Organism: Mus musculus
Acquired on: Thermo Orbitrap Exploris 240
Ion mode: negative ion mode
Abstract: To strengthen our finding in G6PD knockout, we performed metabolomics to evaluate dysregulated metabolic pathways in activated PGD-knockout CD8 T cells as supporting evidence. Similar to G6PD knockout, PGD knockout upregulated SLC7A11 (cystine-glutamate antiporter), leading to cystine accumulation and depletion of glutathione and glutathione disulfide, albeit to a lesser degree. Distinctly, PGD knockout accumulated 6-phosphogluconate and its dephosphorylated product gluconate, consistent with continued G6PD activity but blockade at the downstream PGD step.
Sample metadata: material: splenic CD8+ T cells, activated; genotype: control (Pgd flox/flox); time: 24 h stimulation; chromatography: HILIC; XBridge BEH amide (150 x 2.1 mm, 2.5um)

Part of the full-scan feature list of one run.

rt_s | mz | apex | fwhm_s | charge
389 | 74.940 | 6.8e5 | 16 | -
389 | 70.948 | 3.9e4 | 7 | -
390 | 108.920 | 5.6e5 | 27 | -
390 | 106.923 | 5.5e5 | 17 | -
390 | 192.067 | 5.3e5 | 6 | -
392 | 74.940 | 6.9e5 | 10 | -
394 | 293.176 | 5.2e4 | 28 | -
395 | 142.975 | 8.9e4 | 7 | -
398 | 106.923 | 6.0e5 | 7 | -
399 | 74.940 | 7.5e5 | 8 | -
406 | 277.007 | 1.8e5 | 18 | 1
407 | 241.031 | 2.7e5 | 15 | 1
407 | 305.097 | 8.1e4 | 11 | 1
408 | 265.075 | 4.8e5 | 15 | 1
409 | 293.646 | 6.0e4 | 4 | -
411 | 320.102 | 5.6e5 | 4 | 2
411 | 333.092 | 5.4e5 | 4 | 2
411 | 91.967 | 4.6e5 | 51 | -
411 | 487.151 | 1.1e5 | 5 | 2
411 | 171.103 | 4.7e4 | 9 | -
412 | 556.318 | 4.3e5 | 4 | 1
412 | 435.251 | 3.9e5 | 4 | 1
412 | 448.306 | 3.7e5 | 4 | -
412 | 480.309 | 3.6e5 | 4 | 1
412 | 169.834 | 3.4e5 | 5 | -
412 | 452.278 | 3.4e5 | 3 | -
412 | 641.212 | 2.4e5 | 5 | 1
412 | 267.091 | 1.7e5 | 5 | -
412 | 667.191 | 1.5e5 | 4 | 1
412 | 478.294 | 1.4e5 | 3 | -
412 | 554.347 | 1.4e5 | 3 | -
412 | 171.832 | 1.2e5 | 5 | -
412 | 228.043 | 1.1e5 | 5 | -
412 | 160.044 | 1.1e5 | 9 | -
412 | 436.283 | 9.3e4 | 4 | -
412 | 433.235 | 8.9e4 | 4 | -
412 | 582.378 | 7.8e4 | 4 | -
412 | 192.049 | 7.8e4 | 4 | -
412 | 142.970 | 7.7e4 | 21 | -
412 | 483.252 | 7.6e4 | 4 | -
412 | 262.579 | 7.2e4 | 4 | -
412 | 74.025 | 6.8e4 | 4 | -
412 | 350.117 | 6.8e4 | 3 | -
412 | 437.267 | 6.1e4 | 4 | -
412 | 481.236 | 6.1e4 | 4 | -
412 | 341.072 | 5.3e4 | 4 | -
412 | 195.971 | 5.1e4 | 13 | -
412 | 87.971 | 4.9e4 | 20 | -
412 | 255.114 | 4.5e4 | 4 | -
412 | 622.000 | 3.7e4 | 15 | -
412 | 193.974 | 3.6e4 | 17 | -
413 | 98.967 | 5.0e5 | 48 | -
413 | 409.235 | 3.0e5 | 4 | 1
413 | 72.943 | 2.2e5 | 9 | -
413 | 457.236 | 1.5e5 | 4 | 1
413 | 599.321 | 8.9e4 | 4 | -
413 | 407.219 | 8.0e4 | 6 | -
413 | 272.124 | 7.3e4 | 5 | -
413 | 134.061 | 7.2e4 | 5 | -
413 | 508.122 | 6.0e4 | 5 | -
413 | 137.987 | 5.7e4 | 13 | -
413 | 459.251 | 5.1e4 | 4 | -
413 | 597.305 | 4.6e4 | 4 | -
414 | 72.942 | 6.5e4 | 6 | -
414 | 142.969 | 6.3e4 | 15 | -
414 | 487.493 | 5.4e4 | 26 | -
414 | 143.970 | 4.6e4 | 21 | -
414 | 195.970 | 4.2e4 | 16 | -
414 | 134.866 | 3.6e4 | 15 | -
414 | 496.327 | 3.6e4 | 15 | -
415 | 517.989 | 1.4e5 | 21 | -
415 | 304.978 | 1.3e5 | 20 | -
415 | 181.051 | 1.2e5 | 9 | -
415 | 458.995 | 1.1e5 | 24 | -
415 | 596.496 | 1.0e5 | 13 | -
415 | 158.082 | 1.0e5 | 8 | -
415 | 693.337 | 6.0e4 | 26 | -
415 | 542.494 | 5.9e4 | 18 | -
415 | 514.994 | 5.8e4 | 23 | -
415 | 594.499 | 4.8e4 | 11 | -
415 | 141.973 | 4.6e4 | 24 | -
415 | 568.996 | 4.4e4 | 15 | -
415 | 330.980 | 3.7e4 | 20 | -
415 | 193.973 | 3.5e4 | 16 | -
416 | 354.984 | 6.1e5 | 21 | -
416 | 327.486 | 4.4e5 | 20 | -
416 | 355.983 | 4.4e5 | 21 | -
416 | 146.967 | 2.7e5 | 28 | -
416 | 383.483 | 2.0e5 | 15 | -
416 | 382.485 | 1.9e5 | 20 | -
416 | 463.987 | 1.7e5 | 24 | -
416 | 353.986 | 1.7e5 | 18 | -
416 | 381.486 | 1.5e5 | 18 | -
416 | 489.490 | 1.4e5 | 24 | -
416 | 275.481 | 1.3e5 | 18 | -
416 | 500.321 | 1.1e5 | 12 | -
416 | 694.002 | 1.1e5 | 13 | -
416 | 836.010 | 1.0e5 | 23 | -
416 | 326.487 | 1.0e5 | 16 | -
416 | 488.492 | 1.0e5 | 21 | -
